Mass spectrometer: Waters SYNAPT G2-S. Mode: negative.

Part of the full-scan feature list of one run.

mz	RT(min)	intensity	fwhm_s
402.170	6.84	3.0e2	5
441.215	6.84	2.6e2	9
317.034	6.84	2.5e2	7
146.961	6.84	2.3e2	26
330.138	6.86	1.1e3	4
162.023	6.86	9.7e2	3
213.149	6.86	7.5e2	9
454.153	6.86	6.5e2	4
417.211	6.86	6.5e2	5
559.114	6.86	3.7e2	24
180.912	6.86	3.3e2	10
328.220	6.86	2.7e2	9
439.195	6.86	2.5e2	12
349.162	6.86	2.4e2	8
365.161	6.86	1.8e2	5
500.227	6.87	2.1e3	21
327.108	6.87	1.2e3	14
264.126	6.87	6.9e2	4
213.022	6.87	4.4e2	9
294.132	6.87	2.5e2	4
283.118	6.89	1.8e3	9
401.218	6.89	1.7e3	3
201.113	6.89	6.0e2	5
265.111	6.89	5.5e2	8
527.047	6.89	4.7e2	11
307.120	6.89	3.9e2	12
263.129	6.89	3.3e2	6
499.216	6.89	2.1e2	9
576.088	6.89	1.8e2	13
309.173	6.89	1.6e2	14
228.160	6.91	1.9e3	5
793.440	6.91	1.5e3	4
327.218	6.91	1.5e3	9
977.437	6.91	6.0e2	13
300.127	6.91	6.0e2	5
411.978	6.91	5.7e2	27
419.226	6.91	3.2e2	4
241.145	6.91	1.9e2	10
431.229	6.92	1.9e3	5
397.060	6.92	1.0e3	9
174.956	6.92	8.5e2	39
463.200	6.92	3.3e2	9
486.092	6.92	3.2e2	12
239.165	6.92	3.0e2	14
367.048	6.92	2.9e2	19
977.451	6.92	2.7e2	16
281.176	6.92	2.4e2	11
500.728	6.94	1.3e3	17
262.144	6.94	1.3e3	5
271.155	6.94	1.0e3	4
266.140	6.94	9.8e2	7
229.144	6.94	9.8e2	5
544.296	6.94	9.0e2	7
351.109	6.94	4.6e2	12
260.990	6.94	2.5e2	11
269.103	6.94	2.3e2	10
287.046	6.94	2.1e2	15
277.110	6.94	1.7e2	12
299.095	6.96	7.2e2	10
369.156	6.96	4.0e2	8
381.197	6.96	3.1e2	7
259.029	6.96	2.2e2	10
276.127	6.96	2.2e2	13
367.177	6.99	4.1e2	7
449.222	6.99	3.1e2	11
364.186	6.99	2.7e2	15
407.170	6.99	2.5e2	9
356.154	6.99	2.4e2	8
543.045	6.99	1.8e2	11
215.002	6.99	1.8e2	28
401.221	7.00	1.4e3	7
331.249	7.00	3.1e2	4
279.124	7.02	4.9e2	17
501.232	7.02	4.4e2	15
157.087	7.04	1.6e3	11
301.167	7.04	8.3e2	4
347.164	7.04	7.8e2	5
602.229	7.04	5.2e2	16
363.184	7.04	4.5e2	13
473.147	7.04	3.3e2	32
445.082	7.04	2.6e2	11
225.073	7.04	1.6e2	5
310.203	7.06	1.2e3	5
250.145	7.06	9.4e2	14
241.017	7.06	4.2e2	9
400.145	7.06	2.7e2	5
527.053	7.06	2.3e2	13
238.145	7.07	1.4e3	9
376.998	7.07	4.1e2	9
297.041	7.07	2.8e2	6
535.055	7.07	2.4e2	11
251.149	7.09	3.6e2	9
361.147	7.09	2.2e2	12
573.129	7.09	2.1e2	28
346.987	7.09	1.8e2	6
169.124	7.09	1.6e2	11
377.163	7.09	1.6e2	6
342.138	7.11	1.2e3	22
301.082	7.11	4.4e2	9
270.049	7.11	2.6e2	26
351.054	7.11	1.9e2	8
427.072	7.12	1.5e3	8
262.110	7.12	6.1e2	7
363.181	7.12	5.8e2	17
164.071	7.12	5.6e2	24
319.123	7.12	4.4e2	16
365.197	7.12	2.2e2	13
147.045	7.12	1.9e2	26
299.185	7.12	1.4e2	9
270.171	7.14	2.1e3	5
275.006	7.14	1.5e3	9
250.144	7.14	1.4e3	9
289.022	7.14	8.0e2	10
361.003	7.14	6.6e2	8
268.037	7.14	5.4e2	12
575.086	7.14	4.5e2	13
313.076	7.14	2.7e2	8
321.041	7.14	2.2e2	14
215.038	7.14	2.2e2	8
307.065	7.14	2.1e2	8
366.000	7.14	1.6e2	10
296.617	7.14	1.5e2	7
283.062	7.17	1.9e3	9
329.235	7.17	1.4e3	5
393.192	7.17	1.3e3	6
264.124	7.17	5.5e2	5
277.021	7.17	4.1e2	10
397.062	7.17	4.1e2	7
267.030	7.17	3.0e2	9
291.036	7.17	2.3e2	8
315.181	7.19	1.1e3	3
381.192	7.19	3.6e2	27
225.149	7.19	3.3e2	7
337.163	7.19	2.6e2	7
376.990	7.19	2.3e2	12
239.148	7.19	1.5e2	9
513.072	7.20	5.6e2	42
295.155	7.20	5.6e2	7
582.272	7.20	3.5e2	7
173.997	7.20	3.0e2	10
268.155	7.20	2.6e2	7
263.129	7.20	2.3e2	10
328.122	7.22	1.0e3	9
262.014	7.22	3.5e2	26
343.141	7.22	2.7e2	25
270.046	7.22	2.0e2	11
301.084	7.22	1.9e2	5
323.153	7.22	1.9e2	7
195.139	7.24	1.4e3	4
333.192	7.24	8.7e2	6
231.033	7.24	8.1e2	13
290.143	7.24	6.2e2	12
265.147	7.24	3.1e2	15
576.088	7.24	1.8e2	6
309.018	7.24	1.7e2	9
191.020	7.24	1.4e2	8
252.043	7.26	9.6e2	9
254.997	7.26	5.9e2	6
500.733	7.26	5.5e2	13
979.488	7.26	5.4e2	5
529.065	7.26	1.6e2	12
259.010	7.26	1.5e2	6
240.161	7.27	8.1e2	4
228.160	7.27	5.8e2	5
223.040	7.27	2.7e2	7
542.035	7.27	2.5e2	3
201.113	7.27	1.5e2	7
353.197	7.27	1.5e2	10
526.039	7.29	1.2e3	42
554.109	7.29	6.6e2	9
251.095	7.29	3.8e2	16
195.045	7.29	3.7e2	9
180.912	7.29	3.2e2	6
297.077	7.29	2.2e2	6
259.994	7.29	2.0e2	9
311.224	7.29	1.9e2	9
226.145	7.31	2.0e3	7
496.275	7.31	1.1e3	7
252.162	7.31	1.1e3	7
253.145	7.31	8.6e2	11
393.028	7.31	3.8e2	7
314.053	7.31	3.3e2	10
175.040	7.31	1.7e2	7
377.033	7.32	7.4e2	7
311.187	7.32	5.5e2	7
471.089	7.32	2.5e2	22
362.984	7.32	1.6e2	8
153.018	7.35	2.5e2	13
195.069	7.35	1.8e2	8
380.974	7.37	1.6e3	7
369.194	7.37	5.0e2	7
301.020	7.37	2.8e2	8
555.047	7.37	1.9e2	28
343.072	7.37	1.9e2	10
264.124	7.39	1.2e3	5
363.182	7.39	7.3e2	17
809.399	7.39	3.5e2	16
113.024	7.39	3.2e2	16
376.995	7.39	2.0e2	7
337.040	7.39	2.0e2	26
